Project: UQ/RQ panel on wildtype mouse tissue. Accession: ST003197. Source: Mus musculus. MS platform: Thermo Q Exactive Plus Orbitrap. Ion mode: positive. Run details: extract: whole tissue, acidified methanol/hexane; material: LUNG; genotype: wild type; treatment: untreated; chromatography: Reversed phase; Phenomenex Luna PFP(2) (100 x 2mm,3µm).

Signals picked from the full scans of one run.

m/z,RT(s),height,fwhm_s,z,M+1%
879.583,299,3.0e4,3,-,-
688.521,299,2.5e4,15,1,46
807.701,299,2.5e4,6,-,-
951.664,299,2.5e4,4,-,-
876.771,299,2.4e4,5,-,-
616.466,299,2.3e4,158,-,-
916.702,299,2.3e4,5,-,-
899.691,299,2.2e4,4,-,-
653.640,299,2.1e4,15,-,-
880.754,299,1.8e4,10,-,-
654.647,299,1.7e4,5,-,-
800.702,299,1.7e4,4,-,-
879.748,299,1.6e4,4,-,-
826.153,299,1.6e4,2,-,-
648.456,299,1.6e4,6,-,-
787.590,299,4.5e4,6,1,62
621.544,299,4.4e4,4,-,-
943.723,299,3.1e4,24,-,-
605.408,299,3.1e4,42,-,-
757.453,299,2.6e4,21,-,-
677.483,299,2.2e4,14,-,-
683.384,299,2.1e4,7,-,-
796.657,299,2.0e4,6,-,-
647.562,299,1.9e4,4,-,-
786.616,299,1.7e4,11,-,-
642.605,300,3.0e4,4,1,45
745.603,300,3.0e4,4,-,-
740.644,300,2.8e4,6,1,59
761.576,300,2.6e4,9,-,-
854.694,300,2.5e4,3,-,-
664.667,300,2.1e4,7,1,48
780.682,300,1.7e4,6,-,-
855.178,300,1.6e4,6,-,-
723.489,300,1.5e4,4,-,-
674.634,301,4.1e4,6,1,53
938.761,301,3.7e4,7,-,-
753.557,301,2.3e4,7,-,-
705.547,301,2.0e4,4,-,-
810.562,301,1.7e4,17,-,-
751.552,301,3.9e4,7,-,-
750.540,301,3.4e4,8,-,-
908.679,301,3.4e4,5,-,-
740.522,301,3.1e4,5,-,-
820.728,301,2.2e4,21,-,-
904.780,301,2.0e4,7,-,-
741.640,301,1.7e4,10,-,-
767.531,301,1.5e4,10,-,-
944.730,302,2.4e4,14,-,-
686.578,302,2.3e4,3,-,-
716.547,302,2.3e4,15,-,-
715.531,302,2.0e4,2,-,-
732.544,302,1.8e4,4,-,-
642.509,302,1.6e4,28,-,-
743.428,302,1.5e4,3,-,-
801.473,302,1.5e4,8,-,-
827.706,303,3.2e4,3,-,-
635.455,303,1.9e4,9,-,-
819.727,303,1.8e4,6,-,-
724.524,303,1.6e4,11,-,-
687.386,304,4.3e4,20,-,-
831.648,304,4.1e4,10,-,-
951.672,304,2.9e4,42,-,-
879.609,304,2.6e4,11,-,-
940.766,304,2.6e4,10,-,-
863.615,304,2.1e4,3,-,-
945.720,304,1.9e4,3,-,-
953.725,304,1.7e4,6,-,-
932.682,304,1.5e4,5,-,-
755.549,304,2.6e4,6,1,58
928.716,304,2.5e4,2,-,-
725.544,304,1.8e4,4,-,-
659.513,304,1.5e4,43,-,-
644.599,305,3.0e4,5,1,46
739.585,305,1.7e4,4,-,-
647.475,306,2.8e4,21,-,-
734.631,306,2.6e4,3,-,-
705.518,306,2.0e4,6,-,-
674.500,306,1.5e4,18,-,-
682.599,306,3.7e4,6,-,-
687.557,306,3.3e4,6,-,-
838.739,306,3.0e4,5,-,-
668.657,306,2.9e4,6,1,45
806.693,306,2.4e4,3,-,-
930.754,306,1.8e4,4,-,-
635.561,306,1.5e4,4,-,-
941.736,307,3.6e4,14,-,-
705.528,307,1.8e4,9,-,-
801.702,307,1.7e4,10,-,-
802.588,307,1.5e4,7,-,-
688.535,307,2.3e4,5,-,-
649.433,307,2.3e4,6,-,-
683.612,307,1.8e4,6,-,-
856.653,308,3.6e4,10,-,-
931.676,308,3.3e4,26,-,-
731.410,308,2.9e4,10,-,-
925.678,308,2.4e4,14,-,-
693.454,308,2.4e4,44,-,-
728.564,308,2.4e4,19,-,-
757.459,308,2.3e4,6,-,-
702.414,308,2.3e4,22,-,-
747.521,308,2.2e4,11,-,-
927.726,308,2.1e4,4,-,-
793.552,308,2.0e4,22,-,-
796.521,308,2.0e4,7,-,-
799.567,308,1.8e4,5,-,-
744.562,308,1.8e4,15,-,-
906.644,308,1.6e4,9,-,-
861.601,308,1.6e4,6,-,-
785.596,308,1.5e4,7,-,-
721.491,308,1.5e4,23,-,-
691.503,308,1.5e4,7,-,-
879.766,309,4.4e4,4,1,84
792.547,309,2.2e4,27,-,-
830.641,309,2.1e4,10,-,-
993.666,309,1.8e4,30,-,-
683.381,309,1.7e4,12,-,-
746.692,309,1.7e4,12,-,-
959.714,309,1.5e4,17,-,-
651.648,309,4.1e4,7,-,-
621.441,309,3.9e4,13,-,-
809.721,309,2.4e4,5,-,-
955.746,309,1.6e4,4,1,80
957.730,309,1.5e4,8,-,-
845.721,309,1.5e4,12,-,-
940.786,310,4.4e4,6,-,-
929.715,310,2.7e4,27,-,-
941.773,310,2.6e4,13,-,-
945.751,310,2.2e4,6,-,-
971.753,310,1.9e4,9,-,-
925.754,310,1.7e4,5,-,-
660.489,310,1.7e4,13,-,-
788.612,310,1.7e4,4,-,-
970.761,310,1.5e4,6,2,59
809.702,311,2.2e4,6,-,-
770.584,311,1.9e4,4,-,-
793.562,311,1.6e4,6,-,-
899.751,311,1.9e4,5,-,-
679.482,312,2.1e4,11,-,-
662.641,312,1.6e4,9,-,-
624.633,312,3.8e4,8,1,42
850.748,312,3.3e4,9,-,-
927.713,312,2.6e4,4,-,-
944.731,312,2.5e4,8,-,-
679.472,312,2.5e4,12,-,-
905.635,312,2.4e4,4,-,-
904.799,312,2.0e4,4,-,-
967.641,312,1.9e4,5,-,-
942.773,312,1.6e4,4,-,-
876.770,313,3.7e4,8,1,68
633.646,313,1.8e4,5,-,-
900.751,313,1.5e4,6,-,-
644.620,314,2.9e4,4,1,33
751.515,314,2.0e4,11,-,-
716.558,314,1.7e4,7,-,-
680.668,314,1.5e4,10,-,-
874.783,315,2.6e4,6,-,-
927.696,315,2.9e4,17,-,-
743.427,315,1.7e4,12,-,-
901.676,315,1.5e4,4,-,-
632.547,316,4.0e4,6,-,-
920.710,316,3.3e4,4,-,-
918.813,316,3.3e4,3,-,-
924.785,316,2.5e4,14,-,-
688.522,316,2.3e4,50,1,39
949.673,316,2.2e4,2,-,-
779.582,316,2.1e4,10,-,-
950.662,316,2.0e4,20,-,-
777.571,316,2.0e4,25,-,-
818.475,316,2.0e4,8,-,-
876.788,316,1.8e4,5,-,-
793.549,316,1.7e4,4,-,-
783.579,316,1.5e4,10,1,69
879.773,316,1.5e4,6,-,-
846.755,316,1.5e4,4,-,-
955.706,316,1.5e4,4,-,-
880.619,316,1.5e4,15,-,-
648.465,316,1.5e4,10,-,-
845.730,317,4.3e4,6,-,-
821.733,317,4.1e4,4,1,72
848.755,317,4.1e4,6,1,31
847.751,317,3.9e4,6,-,-
872.745,317,3.3e4,23,-,-
673.505,317,1.7e4,13,-,-
757.466,317,1.5e4,2,-,-
661.497,317,1.5e4,7,-,-
812.752,318,2.7e4,3,-,-
817.702,318,2.1e4,7,1,58
944.825,318,1.6e4,6,-,-
881.767,319,3.4e4,9,1,67
702.539,319,2.9e4,84,-,-
873.767,319,2.7e4,11,-,-
602.524,319,1.8e4,7,-,-
677.473,319,1.7e4,9,-,-
731.551,320,3.3e4,7,1,62
818.450,320,2.8e4,6,-,-
953.703,320,2.1e4,12,-,-
757.579,320,2.0e4,9,-,-
710.504,320,1.9e4,14,-,-
675.504,320,1.9e4,11,-,-
716.562,320,1.8e4,7,-,-
